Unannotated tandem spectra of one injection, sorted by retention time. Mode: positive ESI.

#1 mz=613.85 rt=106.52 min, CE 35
222.580:999

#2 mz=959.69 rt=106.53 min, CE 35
437.499:998 558.607:722 844.989:999

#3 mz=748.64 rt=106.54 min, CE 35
644.688:999

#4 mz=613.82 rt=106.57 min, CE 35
525.657:999

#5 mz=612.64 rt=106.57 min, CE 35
597.320:999

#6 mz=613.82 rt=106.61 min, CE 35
525.533:999

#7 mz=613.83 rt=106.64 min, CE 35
285.617:999 351.345:283

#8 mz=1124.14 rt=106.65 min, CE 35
368.129:999 697.719:449

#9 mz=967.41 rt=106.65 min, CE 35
634.326:457 675.695:734 700.466:326 890.100:999

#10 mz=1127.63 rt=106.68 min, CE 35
579.920:999

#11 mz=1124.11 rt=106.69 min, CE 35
440.465:479 913.544:809 1040.383:999

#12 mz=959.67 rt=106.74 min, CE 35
299.303:344 425.683:569 501.414:999 922.281:585

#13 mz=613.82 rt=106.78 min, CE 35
244.192:696 559.228:999

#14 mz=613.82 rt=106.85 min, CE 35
428.019:598 493.285:999

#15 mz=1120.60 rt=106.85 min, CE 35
812.146:763 961.855:999

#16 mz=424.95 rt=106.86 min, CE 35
162.366:811 323.983:390 410.659:999

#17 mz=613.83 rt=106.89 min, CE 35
399.397:999

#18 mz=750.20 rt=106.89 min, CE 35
647.477:999

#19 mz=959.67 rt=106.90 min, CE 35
796.884:999

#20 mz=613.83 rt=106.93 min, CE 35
215.509:721 323.711:999

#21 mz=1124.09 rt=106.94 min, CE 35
983.312:999 1003.027:874

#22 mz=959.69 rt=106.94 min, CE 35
296.998:602 415.440:341 419.842:999 475.420:257

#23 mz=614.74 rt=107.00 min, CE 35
340.425:999 466.972:168

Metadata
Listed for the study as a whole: food metagenome, blank sample
Acquired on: LTQ-FT (Thermo Fisher Scientific)
This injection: food: Natto; organism: food metagenome
Study: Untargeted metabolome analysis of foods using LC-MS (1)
